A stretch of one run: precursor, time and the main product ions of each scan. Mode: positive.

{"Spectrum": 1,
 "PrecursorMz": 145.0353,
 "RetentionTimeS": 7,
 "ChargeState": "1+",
 "MZ": [78.997,84.960,97.008,103.956,104.009,104.979,121.966,122.019,126.955,145.036],
 "h": [16,127,89,13,13,10,126,999,15,13]}

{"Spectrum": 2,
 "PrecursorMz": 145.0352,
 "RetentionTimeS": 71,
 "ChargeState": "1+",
 "MZ": [62.929,84.960,85.963,97.008,102.970,104.009,121.966,122.019,126.956,145.035],
 "h": [10,113,11,90,12,18,111,999,10,12]}

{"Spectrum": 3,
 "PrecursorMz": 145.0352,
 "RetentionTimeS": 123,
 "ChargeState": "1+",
 "MZ": [60.987,62.929,78.998,84.960,97.008,103.955,104.009,121.966,122.019,123.022],
 "h": [12,14,12,101,75,18,20,138,999,10]}

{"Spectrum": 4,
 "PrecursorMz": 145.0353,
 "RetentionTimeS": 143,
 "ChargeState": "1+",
 "MZ": [62.929,78.997,84.960,97.008,103.956,104.009,121.966,122.019,123.022,128.050],
 "h": [30,24,74,86,14,27,168,999,15,28]}

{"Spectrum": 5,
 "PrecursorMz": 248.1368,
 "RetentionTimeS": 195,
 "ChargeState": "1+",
 "MZ": [104.100,178.059,192.911,248.137],
 "h": [8,285,8,999]}

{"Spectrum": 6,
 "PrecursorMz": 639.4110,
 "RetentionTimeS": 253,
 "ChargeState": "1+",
 "MZ": [106.901,196.101,214.113,232.122,232.145,250.132,257.119,275.127,293.139,353.247,371.258,372.262,389.269,396.252,414.265,439.258,440.262,457.273],
 "h": [14,14,85,529,22,149,53,264,52,151,999,129,204,98,82,243,24,23]}

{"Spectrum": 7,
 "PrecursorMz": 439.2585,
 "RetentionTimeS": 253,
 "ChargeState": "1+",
 "MZ": [59.050,71.086,214.111,232.122,233.125,250.132,257.116,275.128,275.158,276.130,293.139,353.248,371.258,372.262,389.269,390.270,396.257,414.264],
 "h": [16,17,160,971,51,325,72,364,17,35,58,116,999,130,244,21,16,42]}

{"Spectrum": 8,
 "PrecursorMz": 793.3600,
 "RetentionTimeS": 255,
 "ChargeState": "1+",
 "MZ": [181.001,199.011,226.776,321.121,339.131,461.242,528.024],
 "h": [944,999,57,350,62,63,57]}

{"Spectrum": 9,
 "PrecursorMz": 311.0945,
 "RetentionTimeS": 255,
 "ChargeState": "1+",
 "MZ": [54.059,62.982,87.977,127.970,269.137,286.099],
 "h": [49,999,79,500,89,235]}

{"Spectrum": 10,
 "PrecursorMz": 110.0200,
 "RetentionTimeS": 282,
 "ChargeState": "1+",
 "MZ": [55.055,57.057,60.035,67.054,72.937,77.999,81.070,86.006,87.004,88.005,92.925,96.009,97.009],
 "h": [12,12,13,134,35,71,23,23,999,14,14,102,29]}

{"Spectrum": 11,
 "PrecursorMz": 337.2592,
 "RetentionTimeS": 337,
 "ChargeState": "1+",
 "MZ": [57.070,71.086,93.950,191.124,197.140,337.263],
 "h": [71,88,60,59,999,695]}

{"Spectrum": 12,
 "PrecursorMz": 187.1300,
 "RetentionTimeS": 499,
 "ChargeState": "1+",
 "MZ": [52.903,54.901,55.922,83.086,88.022,122.964,123.965,140.053,145.981],
 "h": [115,120,114,177,999,817,278,141,253]}

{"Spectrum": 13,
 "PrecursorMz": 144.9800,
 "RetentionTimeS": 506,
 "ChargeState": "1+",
 "MZ": [62.929,80.940,103.955,121.966,122.970,144.982],
 "h": [201,10,135,999,14,33]}

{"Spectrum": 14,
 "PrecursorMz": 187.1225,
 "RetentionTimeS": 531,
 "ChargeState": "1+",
 "MZ": [88.021,122.965,123.963,145.981,187.123],
 "h": [245,190,32,28,999]}

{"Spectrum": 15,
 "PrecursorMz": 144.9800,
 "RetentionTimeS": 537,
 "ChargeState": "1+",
 "MZ": [62.929,103.955,121.966,122.970,144.982],
 "h": [217,129,999,14,32]}

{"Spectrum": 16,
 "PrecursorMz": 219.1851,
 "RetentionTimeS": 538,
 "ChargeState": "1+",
 "MZ": [82.945,90.977,136.965,148.113,154.975,176.144,181.033,219.186],
 "h": [999,173,119,126,174,300,79,956]}

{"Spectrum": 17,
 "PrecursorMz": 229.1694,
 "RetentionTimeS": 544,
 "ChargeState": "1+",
 "MZ": [228.175,228.232,229.068,229.144,229.169],
 "h": [92,128,111,104,999]}

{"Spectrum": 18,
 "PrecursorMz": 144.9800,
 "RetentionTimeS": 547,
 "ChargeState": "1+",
 "MZ": [62.929,103.955,121.966,122.970,144.982],
 "h": [181,132,999,13,35]}

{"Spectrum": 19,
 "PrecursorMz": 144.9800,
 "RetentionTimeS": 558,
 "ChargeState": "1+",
 "MZ": [62.929,80.939,103.955,121.966,144.982],
 "h": [207,11,129,999,29]}

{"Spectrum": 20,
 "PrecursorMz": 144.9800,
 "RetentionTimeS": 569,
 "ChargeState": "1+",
 "MZ": [62.929,103.955,121.966,144.982],
 "h": [189,145,999,31]}

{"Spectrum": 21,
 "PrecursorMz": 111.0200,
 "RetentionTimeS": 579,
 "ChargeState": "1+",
 "MZ": [53.912,70.065,76.945,83.061,88.004,98.007],
 "h": [334,982,360,420,999,469]}

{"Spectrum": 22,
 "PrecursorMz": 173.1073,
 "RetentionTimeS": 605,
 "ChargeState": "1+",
 "MZ": [53.530,61.596,70.342,80.447,90.281,127.363,135.913,161.753,173.107],
 "h": [19,22,23,23,21,25,20,23,999]}

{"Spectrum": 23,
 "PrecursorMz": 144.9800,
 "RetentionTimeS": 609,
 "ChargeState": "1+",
 "MZ": [62.929,103.955,120.965,121.966,144.983],
 "h": [175,127,16,999,23]}

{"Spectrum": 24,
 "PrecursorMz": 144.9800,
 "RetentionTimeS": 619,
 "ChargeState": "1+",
 "MZ": [62.929,103.955,121.966,144.982],
 "h": [195,140,999,37]}

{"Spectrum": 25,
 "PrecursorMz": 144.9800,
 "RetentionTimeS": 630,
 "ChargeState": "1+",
 "MZ": [62.929,103.955,121.966,122.970,144.982],
 "h": [207,145,999,17,40]}

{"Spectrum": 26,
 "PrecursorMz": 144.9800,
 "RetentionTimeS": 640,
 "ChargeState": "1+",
 "MZ": [62.929,103.955,121.966,122.969,144.982],
 "h": [186,137,999,16,39]}

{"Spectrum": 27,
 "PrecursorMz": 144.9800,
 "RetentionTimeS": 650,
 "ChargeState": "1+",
 "MZ": [62.929,103.955,121.966,122.970,131.962,144.982],
 "h": [191,118,999,16,13,41]}

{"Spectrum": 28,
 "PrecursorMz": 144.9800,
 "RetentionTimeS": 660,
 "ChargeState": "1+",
 "MZ": [62.929,103.955,121.966,122.969,144.981],
 "h": [189,135,999,19,28]}

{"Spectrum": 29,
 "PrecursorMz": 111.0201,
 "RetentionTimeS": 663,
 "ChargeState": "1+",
 "MZ": [69.045,70.065],
 "h": [212,999]}

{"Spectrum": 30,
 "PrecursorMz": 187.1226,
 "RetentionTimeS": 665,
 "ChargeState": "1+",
 "MZ": [70.772,77.340,82.025,100.406,187.122],
 "h": [33,28,25,29,999]}

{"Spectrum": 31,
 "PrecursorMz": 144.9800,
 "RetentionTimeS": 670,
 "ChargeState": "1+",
 "MZ": [62.929,103.955,121.966,122.969,131.961,144.982],
 "h": [176,132,999,18,11,35]}

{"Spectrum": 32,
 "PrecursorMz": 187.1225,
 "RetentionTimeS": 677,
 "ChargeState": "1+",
 "MZ": [76.093,124.922,187.122],
 "h": [32,32,999]}

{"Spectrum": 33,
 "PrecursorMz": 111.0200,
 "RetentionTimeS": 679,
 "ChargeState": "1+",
 "MZ": [69.045,70.066],
 "h": [509,999]}

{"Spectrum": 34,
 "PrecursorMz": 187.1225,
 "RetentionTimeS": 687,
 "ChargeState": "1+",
 "MZ": [122.965,126.987,187.122],
 "h": [37,34,999]}

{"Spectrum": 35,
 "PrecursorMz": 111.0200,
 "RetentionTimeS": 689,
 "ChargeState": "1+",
 "MZ": [70.065,76.946],
 "h": [999,469]}

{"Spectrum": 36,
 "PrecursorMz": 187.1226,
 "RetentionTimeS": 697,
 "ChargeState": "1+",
 "MZ": [65.029,187.122],
 "h": [32,999]}

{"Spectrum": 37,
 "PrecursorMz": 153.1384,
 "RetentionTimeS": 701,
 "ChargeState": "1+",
 "MZ": [87.977,153.138],
 "h": [234,999]}

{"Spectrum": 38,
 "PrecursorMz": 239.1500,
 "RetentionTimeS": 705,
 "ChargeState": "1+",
 "MZ": [60.967,89.060,161.941,185.788,239.154],
 "h": [43,94,67,56,999]}

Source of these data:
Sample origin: Rattus
Mass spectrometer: Q Exactive
Preparation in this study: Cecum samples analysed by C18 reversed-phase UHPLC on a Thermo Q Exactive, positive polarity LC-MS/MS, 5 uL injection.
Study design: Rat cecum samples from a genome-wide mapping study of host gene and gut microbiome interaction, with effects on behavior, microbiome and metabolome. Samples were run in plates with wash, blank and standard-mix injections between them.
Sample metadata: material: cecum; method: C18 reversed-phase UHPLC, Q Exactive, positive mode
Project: SEED - Rat Cecum
